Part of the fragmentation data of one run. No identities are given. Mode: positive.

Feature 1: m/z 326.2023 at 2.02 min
70.065 = 254; 83.052 = 89; 84.077 = 75; 86.094 = 95; 113.070 = 70; 116.069 = 206; 126.056 = 106; 144.008 = 84; 147.084 = 67; 158.001 = 81; 167.118 = 73; 172.046 = 100; 183.148 = 301; 185.009 = 70; 185.168 = 148; 190.031 = 87; 208.109 = 73; 213.124 = 999; 215.139 = 95; 225.171 = 89; 226.157 = 70; 229.152 = 167; 235.052 = 73; 244.159 = 64; 258.148 = 75; 272.117 = 98; 289.146 = 78; 307.061 = 75

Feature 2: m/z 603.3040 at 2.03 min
70.067 = 77; 130.059 = 33; 131.057 = 39; 136.073 = 82; 147.073 = 108; 155.074 = 51; 169.133 = 152; 197.127 = 81; 198.126 = 33; 217.109 = 61; 226.109 = 33; 227.098 = 57; 229.158 = 41; 233.127 = 115; 244.126 = 999; 245.130 = 144; 246.121 = 59; 261.112 = 38; 320.805 = 41; 326.167 = 51; 352.083 = 35; 391.157 = 35; 407.191 = 50; 430.103 = 42; 457.247 = 42; 481.725 = 38; 489.218 = 41; 504.243 = 65

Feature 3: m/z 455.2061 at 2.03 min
70.064 = 146; 87.043 = 79; 129.065 = 67; 154.163 = 57; 169.134 = 239; 170.131 = 53; 181.100 = 53; 183.118 = 61; 194.011 = 51; 195.073 = 51; 209.084 = 91; 212.100 = 103; 215.139 = 999; 216.140 = 115; 227.088 = 83; 233.121 = 59; 236.099 = 71; 241.081 = 107; 244.019 = 59; 245.110 = 132; 250.091 = 71; 261.130 = 53; 330.779 = 63; 344.163 = 89; 350.086 = 61; 358.210 = 57; 401.116 = 61; 418.144 = 65

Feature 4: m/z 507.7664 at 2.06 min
110.073 = 233; 155.089 = 129; 181.093 = 97; 191.082 = 189; 195.114 = 77; 208.105 = 135; 209.089 = 100; 217.117 = 999; 218.117 = 132; 226.113 = 73; 237.119 = 160; 238.128 = 98; 249.101 = 94; 263.133 = 113; 266.122 = 248; 296.163 = 82; 300.138 = 90; 314.169 = 557; 328.685 = 82; 339.202 = 76; 345.170 = 78; 346.156 = 161; 363.176 = 343; 391.189 = 80; 473.220 = 158; 474.210 = 210; 476.264 = 78; 491.227 = 106

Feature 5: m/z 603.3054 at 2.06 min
136.076 = 23; 147.076 = 95; 169.130 = 75; 197.127 = 148; 227.107 = 30; 233.127 = 58; 244.129 = 999; 245.131 = 124; 261.123 = 37; 360.190 = 50; 407.194 = 79; 504.248 = 34; 603.314 = 35

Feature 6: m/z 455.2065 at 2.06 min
70.064 = 64; 71.060 = 53; 84.048 = 174; 102.054 = 61; 126.092 = 68; 158.097 = 76; 181.102 = 62; 185.165 = 61; 213.093 = 83; 214.082 = 59; 215.139 = 999; 216.145 = 168; 236.138 = 68; 241.079 = 165; 246.215 = 59; 247.090 = 61; 269.160 = 61; 270.154 = 55; 271.171 = 61; 288.139 = 57; 296.103 = 78; 358.207 = 59; 373.005 = 66; 400.338 = 59; 416.217 = 57; 443.142 = 62; 446.220 = 62; 446.718 = 57

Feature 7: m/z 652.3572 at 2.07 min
86.099 = 42; 180.111 = 31; 181.098 = 64; 182.097 = 27; 183.142 = 37; 207.102 = 26; 208.106 = 161; 209.097 = 49; 211.140 = 48; 217.116 = 352; 218.116 = 27; 226.119 = 77; 268.155 = 29; 276.170 = 77; 294.172 = 23; 296.154 = 27; 314.169 = 999; 315.169 = 105; 321.190 = 86; 322.172 = 129; 323.178 = 43; 339.203 = 190; 391.231 = 59; 419.236 = 69; 427.254 = 47; 436.254 = 68; 634.356 = 147; 635.355 = 40

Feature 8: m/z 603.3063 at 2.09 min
70.066 = 25; 136.074 = 56; 147.075 = 118; 169.134 = 102; 197.128 = 207; 198.130 = 25; 227.104 = 63; 233.127 = 80; 244.128 = 999; 245.131 = 88; 246.135 = 20; 261.122 = 77; 360.193 = 82; 407.194 = 109; 457.243 = 26; 489.236 = 30; 504.246 = 27; 603.311 = 76

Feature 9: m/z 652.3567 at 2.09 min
70.066 = 30; 129.058 = 22; 180.109 = 25; 181.097 = 52; 182.099 = 22; 195.110 = 33; 198.123 = 37; 208.108 = 134; 211.141 = 39; 212.150 = 25; 217.118 = 337; 218.118 = 36; 226.123 = 45; 276.170 = 77; 294.174 = 25; 314.173 = 999; 315.177 = 78; 321.189 = 65; 322.176 = 93; 339.202 = 164; 340.210 = 42; 419.236 = 53; 427.243 = 34; 436.273 = 25; 477.183 = 24; 524.271 = 31; 634.354 = 112; 652.364 = 55

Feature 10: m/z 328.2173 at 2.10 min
69.952 = 78; 70.065 = 518; 72.085 = 114; 84.042 = 127; 109.027 = 76; 116.070 = 148; 123.083 = 72; 129.102 = 78; 155.122 = 76; 157.113 = 72; 165.057 = 74; 180.120 = 106; 183.153 = 133; 199.102 = 87; 201.066 = 76; 208.109 = 150; 209.093 = 315; 211.099 = 89; 213.122 = 391; 215.139 = 294; 216.148 = 72; 217.114 = 177; 229.155 = 999; 230.160 = 169; 248.079 = 74; 251.150 = 106; 276.170 = 97; 277.169 = 76

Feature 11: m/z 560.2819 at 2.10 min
86.097 = 35; 140.070 = 31; 168.063 = 39; 181.094 = 22; 183.150 = 27; 185.095 = 26; 199.106 = 32; 203.099 = 384; 204.105 = 46; 217.118 = 999; 218.118 = 163; 231.096 = 494; 232.098 = 42; 233.100 = 23; 245.110 = 61; 279.133 = 22; 314.172 = 20; 330.199 = 79; 344.166 = 22

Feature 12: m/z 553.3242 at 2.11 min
70.064 = 51; 116.065 = 83; 130.047 = 117; 132.066 = 47; 147.073 = 112; 166.057 = 58; 169.130 = 55; 181.123 = 51; 183.146 = 235; 184.148 = 73; 185.088 = 45; 201.119 = 69; 211.145 = 332; 212.105 = 172; 227.101 = 108; 229.144 = 120; 230.120 = 66; 244.128 = 999; 245.131 = 201; 247.106 = 51; 281.160 = 48; 292.200 = 51; 310.212 = 76; 327.161 = 86; 348.160 = 48; 385.718 = 54; 479.288 = 51; 553.330 = 66

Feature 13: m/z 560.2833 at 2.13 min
70.066 = 65; 101.068 = 28; 140.069 = 53; 141.101 = 87; 168.063 = 44; 169.094 = 55; 185.087 = 81; 199.105 = 85; 203.102 = 524; 204.102 = 37; 217.118 = 999; 218.117 = 106; 219.120 = 30; 231.096 = 546; 232.103 = 55; 244.119 = 32; 245.114 = 85; 246.117 = 45; 277.963 = 30; 291.134 = 31; 298.140 = 31; 330.202 = 89; 334.349 = 31; 344.185 = 31; 368.208 = 31; 369.199 = 31; 401.091 = 43; 519.216 = 30

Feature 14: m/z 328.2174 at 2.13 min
70.066 = 187; 72.081 = 220; 86.097 = 81; 95.088 = 86; 98.057 = 74; 116.072 = 72; 120.082 = 93; 129.095 = 84; 147.099 = 84; 155.082 = 79; 157.033 = 93; 171.072 = 69; 183.151 = 328; 190.058 = 69; 191.085 = 77; 196.068 = 67; 200.159 = 86; 208.108 = 199; 211.025 = 67; 213.124 = 172; 215.137 = 776; 220.104 = 98; 224.139 = 98; 226.117 = 132; 229.153 = 999; 230.160 = 189; 250.081 = 77; 322.175 = 120

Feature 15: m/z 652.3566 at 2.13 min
70.069 = 33; 180.088 = 31; 181.098 = 54; 207.099 = 61; 208.105 = 100; 209.097 = 69; 217.117 = 255; 218.122 = 73; 226.113 = 84; 229.156 = 36; 276.165 = 58; 297.162 = 40; 314.171 = 999; 315.172 = 125; 321.190 = 63; 322.178 = 91; 323.172 = 76; 324.151 = 32; 332.138 = 42; 337.199 = 32; 339.197 = 133; 340.198 = 68; 419.235 = 58; 420.211 = 32; 427.263 = 40; 436.255 = 51; 634.360 = 146; 635.335 = 49

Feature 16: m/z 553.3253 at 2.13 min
147.073 = 106; 151.115 = 22; 169.135 = 21; 171.080 = 27; 183.147 = 61; 197.131 = 28; 211.141 = 121; 212.104 = 110; 227.102 = 50; 229.151 = 60; 230.122 = 61; 244.129 = 999; 245.130 = 85; 280.171 = 22; 292.208 = 21; 300.142 = 21; 309.126 = 21; 310.138 = 48; 314.184 = 28; 325.181 = 32; 327.167 = 62; 343.195 = 53; 374.743 = 22; 425.160 = 25; 440.243 = 31; 441.242 = 32; 472.655 = 26; 553.332 = 21

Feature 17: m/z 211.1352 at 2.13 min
84.962 = 40; 98.060 = 62; 115.092 = 39; 140.035 = 58; 141.071 = 37; 149.981 = 46; 152.049 = 47; 153.047 = 86; 154.068 = 95; 155.173 = 62; 167.061 = 51; 168.066 = 999; 168.158 = 53; 169.074 = 83; 179.057 = 100; 182.086 = 65; 183.092 = 382; 184.094 = 116; 193.078 = 62; 196.064 = 315; 197.069 = 524; 198.073 = 146

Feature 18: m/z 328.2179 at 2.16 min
70.065 = 139; 72.079 = 41; 86.093 = 116; 98.063 = 33; 110.067 = 32; 116.072 = 55; 121.041 = 33; 124.110 = 28; 130.059 = 27; 167.143 = 33; 169.129 = 85; 172.049 = 36; 178.070 = 41; 181.094 = 34; 183.146 = 80; 211.142 = 60; 213.125 = 66; 214.129 = 30; 215.138 = 999; 216.141 = 130; 229.152 = 259; 230.167 = 33; 246.135 = 29; 265.118 = 35; 276.170 = 31; 281.064 = 39; 283.077 = 34; 322.188 = 29

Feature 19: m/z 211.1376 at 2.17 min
80.048 = 51; 86.094 = 53; 118.051 = 42; 137.064 = 59; 138.126 = 75; 152.049 = 57; 155.074 = 59; 166.074 = 49; 168.069 = 465; 169.073 = 111; 179.059 = 279; 180.066 = 85; 181.085 = 49; 183.087 = 198; 186.082 = 65; 196.064 = 301; 197.071 = 999; 198.073 = 93; 203.082 = 38

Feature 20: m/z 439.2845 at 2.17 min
70.064 = 468; 85.033 = 132; 110.067 = 99; 115.119 = 113; 124.110 = 102; 157.105 = 110; 158.081 = 110; 165.106 = 121; 178.138 = 113; 182.133 = 106; 183.148 = 582; 184.148 = 355; 185.157 = 150; 204.793 = 99; 211.142 = 980; 212.140 = 99; 213.124 = 282; 229.156 = 999; 230.156 = 161; 256.098 = 99; 257.112 = 117; 258.087 = 99; 274.108 = 99; 286.174 = 117; 326.209 = 743; 338.089 = 102; 374.164 = 172; 381.225 = 99

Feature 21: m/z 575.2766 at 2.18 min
98.057 = 129; 120.079 = 375; 185.087 = 136; 195.114 = 132; 197.127 = 159; 198.146 = 132; 216.095 = 242; 217.130 = 802; 226.125 = 220; 227.095 = 151; 234.117 = 257; 244.132 = 220; 245.126 = 538; 251.139 = 310; 305.143 = 148; 314.135 = 144; 323.178 = 208; 327.207 = 140; 331.163 = 454; 332.163 = 189; 342.175 = 174; 357.137 = 140; 365.120 = 148; 391.183 = 136; 400.887 = 159; 402.356 = 136; 428.207 = 999; 429.212 = 265

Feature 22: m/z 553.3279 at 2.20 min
130.051 = 24; 147.077 = 135; 169.132 = 21; 183.148 = 116; 211.144 = 204; 212.145 = 29; 227.104 = 37; 244.131 = 999; 245.132 = 76; 310.213 = 27; 343.196 = 30; 553.333 = 26

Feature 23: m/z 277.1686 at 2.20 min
70.065 = 364; 71.066 = 83; 72.085 = 65; 84.043 = 123; 85.045 = 61; 86.101 = 110; 98.058 = 71; 130.047 = 279; 137.066 = 61; 142.110 = 61; 147.076 = 301; 151.123 = 83; 153.033 = 57; 164.092 = 52; 169.130 = 160; 183.148 = 999; 184.153 = 116; 190.090 = 60; 196.059 = 68; 197.127 = 185; 198.107 = 52; 211.143 = 658; 212.136 = 98; 227.100 = 191; 236.207 = 53; 244.129 = 304; 245.136 = 52; 264.204 = 163

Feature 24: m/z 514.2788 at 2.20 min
70.064 = 75; 127.085 = 83; 132.096 = 58; 155.080 = 424; 156.084 = 93; 159.074 = 173; 169.131 = 178; 170.140 = 60; 183.143 = 70; 187.072 = 192; 197.129 = 185; 229.155 = 157; 243.135 = 386; 254.148 = 81; 256.132 = 94; 261.141 = 132; 284.124 = 879; 285.137 = 52; 302.134 = 230; 303.133 = 66; 318.168 = 97; 328.154 = 56; 355.206 = 72; 369.212 = 103; 383.190 = 191; 397.202 = 100; 415.218 = 999; 416.222 = 269

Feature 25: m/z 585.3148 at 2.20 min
84.042 = 138; 115.087 = 146; 183.147 = 387; 195.078 = 125; 198.126 = 264; 211.144 = 195; 212.112 = 149; 213.095 = 192; 226.117 = 999; 227.117 = 251; 229.116 = 248; 230.114 = 138; 244.144 = 120; 247.126 = 128; 258.105 = 236; 321.198 = 133; 327.165 = 110; 339.200 = 169; 355.163 = 415; 357.177 = 207; 373.177 = 143; 375.186 = 156; 454.221 = 141; 455.203 = 215; 468.249 = 202; 472.234 = 897; 473.241 = 125; 519.202 = 105

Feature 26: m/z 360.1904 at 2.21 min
70.061 = 179; 104.050 = 146; 106.046 = 69; 120.082 = 85; 125.064 = 63; 141.025 = 77; 142.110 = 56; 145.043 = 61; 174.087 = 61; 179.084 = 60; 191.119 = 60; 194.029 = 67; 201.111 = 88; 203.101 = 60; 212.128 = 58; 215.147 = 58; 217.132 = 90; 229.153 = 999; 230.151 = 119; 243.085 = 75; 247.113 = 96; 255.116 = 58; 260.160 = 61; 263.140 = 230; 274.129 = 83; 283.148 = 56; 295.095 = 63; 342.155 = 56

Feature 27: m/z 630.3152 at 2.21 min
129.102 = 78; 130.045 = 94; 147.077 = 90; 181.111 = 43; 209.085 = 45; 217.124 = 90; 227.097 = 117; 229.062 = 47; 230.113 = 47; 240.133 = 106; 244.129 = 999; 245.132 = 180; 246.125 = 61; 247.126 = 49; 272.117 = 49; 286.115 = 47; 314.170 = 47; 343.195 = 60; 359.216 = 62; 367.108 = 45; 369.183 = 100; 383.231 = 56; 387.201 = 73; 391.197 = 271; 402.228 = 48; 402.701 = 44; 484.279 = 57; 630.316 = 49

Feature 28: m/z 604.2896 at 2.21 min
70.066 = 97; 116.073 = 117; 136.074 = 361; 169.135 = 542; 170.134 = 101; 197.127 = 472; 201.117 = 124; 226.129 = 97; 227.102 = 766; 229.142 = 157; 231.112 = 103; 233.129 = 482; 234.127 = 134; 244.129 = 571; 245.130 = 140; 261.123 = 999; 262.126 = 206; 326.171 = 972; 327.179 = 119; 342.181 = 144; 360.194 = 313; 361.192 = 177; 362.198 = 103; 392.180 = 101; 441.229 = 305; 461.241 = 130; 489.232 = 544; 604.296 = 117

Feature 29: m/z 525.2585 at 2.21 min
83.035 = 64; 98.057 = 79; 130.056 = 60; 147.074 = 225; 167.061 = 58; 169.069 = 58; 198.135 = 62; 223.158 = 62; 226.123 = 148; 227.099 = 127; 244.129 = 999; 245.137 = 127; 253.145 = 60; 283.055 = 56; 287.048 = 64; 314.170 = 89; 338.746 = 77; 341.214 = 56; 345.158 = 62; 348.140 = 102; 355.681 = 73; 364.049 = 71; 390.188 = 67; 392.205 = 62; 394.169 = 83; 395.215 = 73; 462.237 = 56; 477.187 = 58

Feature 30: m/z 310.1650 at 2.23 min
61.009 = 45; 70.065 = 432; 84.082 = 159; 103.061 = 40; 104.055 = 128; 120.081 = 181; 121.077 = 83; 125.069 = 53; 129.101 = 142; 130.087 = 156; 147.112 = 350; 148.089 = 42; 149.077 = 46; 152.026 = 47; 153.104 = 62; 158.089 = 43; 181.094 = 134; 199.120 = 42; 201.113 = 42; 209.123 = 106; 217.132 = 766; 226.151 = 197; 227.138 = 108; 232.120 = 41; 244.165 = 999; 245.158 = 203; 300.171 = 140; 301.175 = 43

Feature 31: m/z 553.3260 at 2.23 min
70.067 = 21; 86.094 = 22; 147.076 = 237; 148.075 = 22; 169.133 = 38; 183.148 = 136; 211.144 = 213; 212.142 = 21; 227.103 = 34; 229.155 = 54; 244.129 = 999; 245.131 = 106; 246.132 = 24; 292.200 = 23; 310.213 = 46; 326.183 = 23; 343.195 = 49; 440.252 = 23

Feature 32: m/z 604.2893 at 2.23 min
116.070 = 83; 136.074 = 523; 169.132 = 518; 181.104 = 52; 197.127 = 445; 227.103 = 759; 228.104 = 116; 229.123 = 140; 233.129 = 672; 234.130 = 94; 244.131 = 92; 245.114 = 119; 261.123 = 999; 262.125 = 154; 293.109 = 48; 298.181 = 65; 315.170 = 56; 326.170 = 967; 327.176 = 120; 342.178 = 101; 360.193 = 499; 361.193 = 58; 423.218 = 54; 441.235 = 208; 442.241 = 56; 461.238 = 184; 489.235 = 501; 490.234 = 256

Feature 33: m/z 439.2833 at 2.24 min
70.064 = 138; 86.097 = 148; 98.063 = 79; 99.056 = 110; 116.072 = 148; 126.053 = 136; 183.147 = 579; 184.147 = 88; 186.112 = 72; 197.134 = 88; 201.111 = 93; 206.054 = 74; 211.139 = 556; 212.147 = 176; 213.126 = 110; 220.149 = 79; 226.133 = 74; 229.153 = 999; 230.152 = 284; 230.976 = 88; 261.127 = 72; 308.169 = 74; 326.211 = 491; 327.206 = 72; 330.166 = 72; 350.149 = 72; 352.132 = 100; 421.253 = 72

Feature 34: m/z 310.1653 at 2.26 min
70.066 = 353; 84.083 = 198; 103.054 = 69; 104.052 = 249; 109.067 = 54; 115.085 = 78; 116.079 = 51; 120.080 = 193; 124.076 = 62; 129.102 = 172; 130.086 = 97; 147.113 = 244; 153.107 = 85; 159.036 = 53; 181.074 = 62; 182.099 = 70; 200.081 = 54; 203.037 = 51; 209.124 = 77; 217.133 = 488; 218.135 = 104; 219.128 = 86; 226.152 = 249; 227.138 = 64; 244.165 = 999; 245.130 = 117; 246.143 = 61; 300.176 = 168

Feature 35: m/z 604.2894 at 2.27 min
116.067 = 108; 117.077 = 68; 136.076 = 399; 169.131 = 342; 197.127 = 333; 227.101 = 535; 228.100 = 57; 229.127 = 145; 233.126 = 628; 234.127 = 141; 244.134 = 174; 261.125 = 803; 262.126 = 97; 265.118 = 60; 291.130 = 60; 326.170 = 999; 327.175 = 148; 342.182 = 97; 344.183 = 61; 360.190 = 379; 361.187 = 59; 393.178 = 74; 423.223 = 62; 441.235 = 215; 461.235 = 184; 489.231 = 422; 490.226 = 82; 604.296 = 203

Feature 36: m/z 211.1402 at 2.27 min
70.070 = 60; 84.956 = 42; 86.097 = 123; 98.060 = 56; 102.970 = 70; 104.063 = 52; 112.029 = 70; 114.089 = 52; 126.042 = 111; 152.041 = 64; 154.072 = 83; 155.079 = 97; 158.089 = 54; 167.143 = 46; 168.070 = 463; 169.069 = 60; 179.062 = 215; 180.066 = 44; 182.116 = 60; 183.110 = 60; 194.127 = 54; 196.063 = 171; 197.070 = 999; 198.070 = 135

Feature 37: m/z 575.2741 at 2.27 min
70.070 = 74; 86.094 = 69; 115.085 = 66; 120.080 = 259; 162.106 = 67; 181.094 = 101; 183.141 = 62; 184.143 = 62; 198.126 = 74; 216.101 = 131; 217.133 = 999; 218.140 = 69; 223.149 = 136; 226.120 = 310; 227.110 = 78; 231.082 = 69; 234.110 = 133; 241.210 = 62; 244.135 = 96; 245.125 = 625; 323.162 = 85; 331.161 = 519; 332.158 = 106; 342.182 = 69; 344.128 = 71; 428.213 = 988; 429.216 = 197; 448.256 = 66

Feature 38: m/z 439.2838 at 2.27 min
84.083 = 79; 86.096 = 205; 87.108 = 81; 116.069 = 126; 126.056 = 69; 167.116 = 72; 183.147 = 999; 184.148 = 236; 189.124 = 69; 211.144 = 436; 212.155 = 179; 213.123 = 179; 217.115 = 105; 218.149 = 79; 220.060 = 76; 226.156 = 76; 229.154 = 737; 230.150 = 138; 255.106 = 79; 260.118 = 74; 261.148 = 69; 269.139 = 67; 274.045 = 81; 326.205 = 703; 327.209 = 138; 343.242 = 72; 379.224 = 74; 437.238 = 74

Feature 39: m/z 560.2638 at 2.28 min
70.064 = 60; 102.054 = 25; 120.079 = 33; 141.100 = 199; 148.058 = 20; 169.095 = 340; 170.098 = 45; 217.127 = 103; 229.153 = 29; 245.113 = 999; 246.116 = 86; 263.134 = 30; 270.159 = 30; 288.170 = 50; 298.149 = 32; 316.162 = 53; 360.213 = 22; 392.177 = 90; 397.216 = 23; 413.210 = 36; 560.265 = 31

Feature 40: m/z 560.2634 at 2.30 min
120.082 = 77; 126.049 = 24; 141.103 = 145; 169.096 = 460; 170.106 = 24; 203.110 = 27; 217.133 = 44; 227.103 = 30; 229.154 = 21; 231.097 = 34; 245.114 = 999; 246.119 = 110; 247.105 = 28; 263.137 = 49; 298.155 = 53; 316.165 = 44; 360.188 = 43; 392.178 = 96; 393.175 = 23; 489.241 = 34; 560.272 = 23

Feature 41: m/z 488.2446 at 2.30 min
70.066 = 81; 108.044 = 54; 120.079 = 247; 121.083 = 117; 136.074 = 63; 141.116 = 56; 147.073 = 261; 164.035 = 61; 183.150 = 76; 201.134 = 86; 205.113 = 54; 211.143 = 76; 212.151 = 54; 217.133 = 500; 218.134 = 70; 227.103 = 61; 228.098 = 56; 233.126 = 119; 234.125 = 68; 244.130 = 999; 245.124 = 378; 246.120 = 76; 251.090 = 58; 261.123 = 122; 267.104 = 54; 341.182 = 897; 342.190 = 72; 353.137 = 72

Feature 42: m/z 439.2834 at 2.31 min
70.066 = 158; 86.094 = 200; 114.096 = 48; 133.070 = 54; 141.010 = 52; 155.146 = 55; 167.083 = 54; 183.148 = 833; 184.155 = 140; 197.167 = 79; 201.116 = 61; 211.142 = 738; 212.142 = 127; 213.118 = 154; 217.124 = 54; 225.162 = 57; 226.119 = 54; 229.153 = 999; 230.164 = 86; 249.144 = 59; 308.162 = 47; 311.179 = 48; 320.121 = 54; 326.207 = 390; 327.207 = 177; 331.128 = 54; 352.239 = 48; 356.138 = 50

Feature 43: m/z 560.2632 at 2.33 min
70.066 = 23; 120.083 = 126; 141.101 = 315; 148.059 = 21; 169.095 = 350; 217.127 = 147; 218.130 = 29; 227.098 = 43; 229.151 = 42; 231.107 = 21; 245.114 = 999; 246.118 = 133; 247.108 = 41; 263.135 = 51; 270.161 = 23; 298.152 = 76; 316.168 = 50; 360.193 = 55; 392.179 = 218; 414.218 = 26; 490.235 = 31

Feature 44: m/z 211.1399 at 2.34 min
70.066 = 95; 71.069 = 137; 90.975 = 58; 114.093 = 69; 138.134 = 82; 153.057 = 55; 154.072 = 137; 155.077 = 60; 157.073 = 42; 158.057 = 49; 166.057 = 35; 166.118 = 69; 168.068 = 284; 169.079 = 49; 170.066 = 47; 176.983 = 51; 179.059 = 246; 180.061 = 109; 181.128 = 64; 183.093 = 97; 183.152 = 251; 184.100 = 102; 194.105 = 44; 196.069 = 82; 197.067 = 999; 198.072 = 47; 211.139 = 221

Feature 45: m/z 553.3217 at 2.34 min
70.065 = 437; 183.150 = 303; 184.107 = 188; 211.143 = 409; 212.103 = 500; 227.107 = 115; 227.175 = 106; 229.154 = 830; 230.111 = 456; 239.138 = 118; 244.127 = 999; 245.121 = 219; 280.161 = 87; 308.167 = 106; 309.149 = 157; 313.100 = 80; 322.074 = 78; 323.116 = 113; 325.188 = 127; 326.189 = 169; 344.190 = 179; 360.191 = 78; 423.217 = 92; 425.292 = 85; 436.872 = 87; 440.253 = 89; 441.259 = 120; 450.161 = 82

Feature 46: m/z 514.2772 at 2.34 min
86.094 = 128; 110.054 = 80; 116.069 = 90; 155.079 = 90; 159.082 = 146; 183.125 = 68; 187.070 = 71; 188.082 = 76; 195.078 = 68; 197.127 = 156; 211.108 = 85; 213.118 = 132; 229.153 = 999; 230.105 = 76; 245.121 = 94; 247.086 = 78; 284.124 = 175; 290.101 = 99; 302.130 = 104; 320.041 = 78; 326.198 = 68; 327.196 = 97; 328.211 = 94; 383.194 = 73; 415.218 = 120; 416.205 = 102; 474.236 = 97; 512.180 = 73

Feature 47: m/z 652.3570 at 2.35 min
116.065 = 105; 171.072 = 81; 180.120 = 73; 181.094 = 178; 182.073 = 81; 185.087 = 78; 186.086 = 78; 203.110 = 76; 208.109 = 119; 211.147 = 194; 213.120 = 140; 217.115 = 162; 226.123 = 108; 233.122 = 100; 244.134 = 138; 273.022 = 97; 303.187 = 76; 314.171 = 999; 325.193 = 81; 339.203 = 200; 341.206 = 108; 419.227 = 111; 426.213 = 122; 435.128 = 95; 508.265 = 86; 538.195 = 89; 634.354 = 113; 652.359 = 162

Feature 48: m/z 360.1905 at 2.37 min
69.070 = 68; 70.064 = 112; 104.053 = 112; 116.069 = 128; 120.079 = 300; 137.102 = 72; 140.133 = 60; 167.119 = 56; 181.091 = 66; 182.091 = 54; 183.141 = 54; 196.059 = 72; 199.177 = 54; 201.122 = 86; 215.141 = 84; 217.139 = 140; 229.154 = 999; 230.158 = 124; 244.149 = 64; 247.129 = 76; 248.149 = 68; 257.105 = 62; 260.139 = 76; 261.068 = 64; 263.146 = 54; 267.063 = 64; 315.134 = 60; 327.658 = 76

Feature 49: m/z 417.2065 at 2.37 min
70.064 = 193; 110.067 = 74; 115.044 = 55; 116.063 = 144; 117.077 = 60; 120.079 = 285; 127.085 = 608; 128.089 = 138; 155.080 = 999; 156.077 = 115; 176.092 = 93; 179.076 = 55; 202.112 = 119; 203.110 = 81; 216.124 = 125; 217.132 = 240; 227.136 = 64; 238.121 = 55; 243.035 = 64; 244.161 = 230; 263.135 = 111; 274.161 = 130; 302.146 = 106; 311.141 = 59; 323.150 = 55; 354.096 = 55; 398.138 = 76; 403.188 = 66

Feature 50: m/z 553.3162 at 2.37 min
138.036 = 72; 147.076 = 104; 167.080 = 162; 183.151 = 313; 184.110 = 151; 185.087 = 87; 211.143 = 286; 212.101 = 572; 213.099 = 187; 214.120 = 102; 229.153 = 999; 230.116 = 825; 231.113 = 253; 239.128 = 106; 244.127 = 485; 245.130 = 162; 267.133 = 116; 309.144 = 284; 325.187 = 209; 326.193 = 184; 327.180 = 122; 343.199 = 251; 377.228 = 89; 422.237 = 75; 423.236 = 77; 440.240 = 81; 441.251 = 116; 553.323 = 99

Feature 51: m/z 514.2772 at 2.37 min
72.082 = 22; 86.100 = 24; 114.062 = 21; 155.078 = 27; 159.074 = 154; 160.115 = 22; 169.129 = 46; 183.150 = 52; 187.070 = 188; 197.129 = 28; 229.153 = 999; 230.153 = 54; 231.160 = 31; 241.111 = 27; 284.127 = 86; 302.134 = 22; 313.100 = 21; 328.225 = 43; 340.143 = 27; 397.191 = 29; 415.223 = 21; 416.231 = 21; 512.219 = 31

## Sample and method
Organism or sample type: Pseudomonas aeruginosa
Mass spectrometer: microTOF LC
Preparation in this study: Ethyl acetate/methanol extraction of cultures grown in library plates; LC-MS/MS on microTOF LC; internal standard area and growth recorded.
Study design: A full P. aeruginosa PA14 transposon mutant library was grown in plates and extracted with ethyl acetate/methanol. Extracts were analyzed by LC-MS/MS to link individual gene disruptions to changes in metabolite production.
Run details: genotype: transposon insertion mutant from library; extract: ethyl acetate/methanol; strain: PA14
Study: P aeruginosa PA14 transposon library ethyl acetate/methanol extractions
